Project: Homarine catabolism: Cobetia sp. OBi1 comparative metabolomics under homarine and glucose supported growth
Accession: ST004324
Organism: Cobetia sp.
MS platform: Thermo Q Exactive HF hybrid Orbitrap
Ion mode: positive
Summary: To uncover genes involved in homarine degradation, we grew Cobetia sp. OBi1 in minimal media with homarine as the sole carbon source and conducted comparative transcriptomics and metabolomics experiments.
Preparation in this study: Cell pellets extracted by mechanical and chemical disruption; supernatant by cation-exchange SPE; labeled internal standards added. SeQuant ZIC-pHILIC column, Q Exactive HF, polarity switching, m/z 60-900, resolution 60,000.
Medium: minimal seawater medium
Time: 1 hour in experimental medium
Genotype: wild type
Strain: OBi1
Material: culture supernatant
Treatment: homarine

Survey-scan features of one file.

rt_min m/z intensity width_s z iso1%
2.71 134.097 6.3e4 11 - -
2.71 86.097 5.4e4 29 - -
2.71 427.026 5.0e4 23 - -
2.71 120.081 4.8e4 7 - -
2.71 171.092 3.6e4 15 - -
2.71 174.186 3.5e4 38 - -
2.71 115.051 3.4e4 19 - -
2.71 136.062 3.4e4 6 - -
2.71 220.170 3.2e4 34 - -
2.71 179.064 2.9e4 55 - -
2.71 397.166 2.0e4 6 - -
2.73 111.067 1.5e5 173 - -
2.73 127.073 8.3e4 32 - -
2.73 107.061 7.8e4 10 - -
2.73 84.056 6.4e4 17 - -
2.73 226.054 4.9e4 8 - -
2.73 138.066 4.6e4 60 - -
2.73 84.082 4.6e4 42 - -
2.73 148.112 4.5e4 46 - -
2.73 150.103 3.9e4 30 - -
2.73 165.066 3.6e4 66 - -
2.73 108.045 3.3e4 9 - -
2.73 70.041 3.1e4 15 - -
2.73 349.166 3.1e4 10 - -
2.73 135.056 2.9e4 20 - -
2.73 202.217 2.5e4 17 - -
2.73 236.074 2.3e4 21 - -
2.73 511.069 2.1e4 5 - -
2.74 464.374 3.5e4 34 - -
2.74 155.118 3.3e4 8 - -
2.74 208.170 2.8e4 76 - -
2.74 126.128 2.4e4 24 - -
2.76 259.148 1.1e5 14 - -
2.76 87.056 1.0e5 83 - -
2.76 369.135 7.8e4 84 - -
2.76 540.118 2.5e4 9 - -
2.76 310.045 2.3e4 5 - -
2.76 199.108 2.3e4 19 - -
2.77 324.077 1.9e5 90 - -
2.77 227.425 3.4e4 16 - -
2.77 709.515 3.1e4 6 - -
2.77 158.097 3.0e4 20 - -
2.77 198.067 2.8e4 7 - -
2.77 157.097 2.8e4 5 - -
2.77 294.207 2.7e4 13 - -
2.77 164.071 2.2e4 13 - -
2.77 332.186 2.2e4 9 - -
2.79 186.186 3.8e4 51 - -
2.79 65.027 3.5e4 58 - -
2.79 164.137 2.9e4 39 - -
2.79 313.176 2.3e4 9 - -
2.80 138.103 3.2e4 33 - -
2.80 126.044 3.2e4 8 - -
2.80 342.108 3.1e4 7 - -
2.80 101.080 2.6e4 16 - -
2.80 313.997 2.2e4 6 - -
2.82 112.096 5.0e4 113 - -
2.82 343.174 4.4e4 5 - -
2.82 213.160 2.8e4 29 - -
2.82 150.092 2.7e4 16 - -
2.83 152.082 3.6e4 113 - -
2.83 170.027 3.1e4 26 - -
2.83 164.082 2.8e4 11 - -
2.83 344.229 2.8e4 13 - -
2.83 84.045 2.2e4 8 - -
2.83 213.094 2.0e4 5 - -
2.85 312.229 4.2e4 42 - -
2.86 122.060 2.8e4 19 - -
2.86 71.050 2.3e4 16 - -
2.86 133.134 2.3e4 11 - -
2.86 116.127 2.2e4 7 - -
2.86 428.276 1.9e4 12 - -
2.88 228.233 4.6e4 131 - -
2.88 343.155 2.8e4 11 - -
2.88 403.026 2.4e4 19 - -
2.88 153.102 2.2e4 9 - -
2.89 140.144 4.2e4 44 - -
2.89 97.065 3.2e4 26 - -
2.89 273.127 3.2e4 26 - -
2.89 407.051 3.1e4 37 - -
2.89 159.113 2.9e4 24 - -
2.89 102.067 2.7e4 5 - -
2.89 183.102 2.4e4 20 - -
2.89 97.992 2.3e4 17 - -
2.89 204.124 1.9e4 6 - -
2.91 240.105 5.9e4 15 - -
2.91 137.108 3.6e4 153 - -
2.91 216.124 3.2e4 20 - -
2.91 146.081 2.8e4 42 - -
2.91 515.162 2.4e4 9 - -
2.91 168.096 2.3e4 14 - -
2.92 126.078 8.7e4 7 - -
2.92 275.118 4.4e4 56 - -
2.92 141.984 3.4e4 79 - -
2.92 134.072 2.7e4 41 - -
2.92 314.147 2.4e4 6 - -
2.92 183.113 2.3e4 10 - -
2.94 279.160 3.6e4 82 - -
2.94 217.089 3.5e4 112 - -
2.94 88.051 3.5e4 43 - -
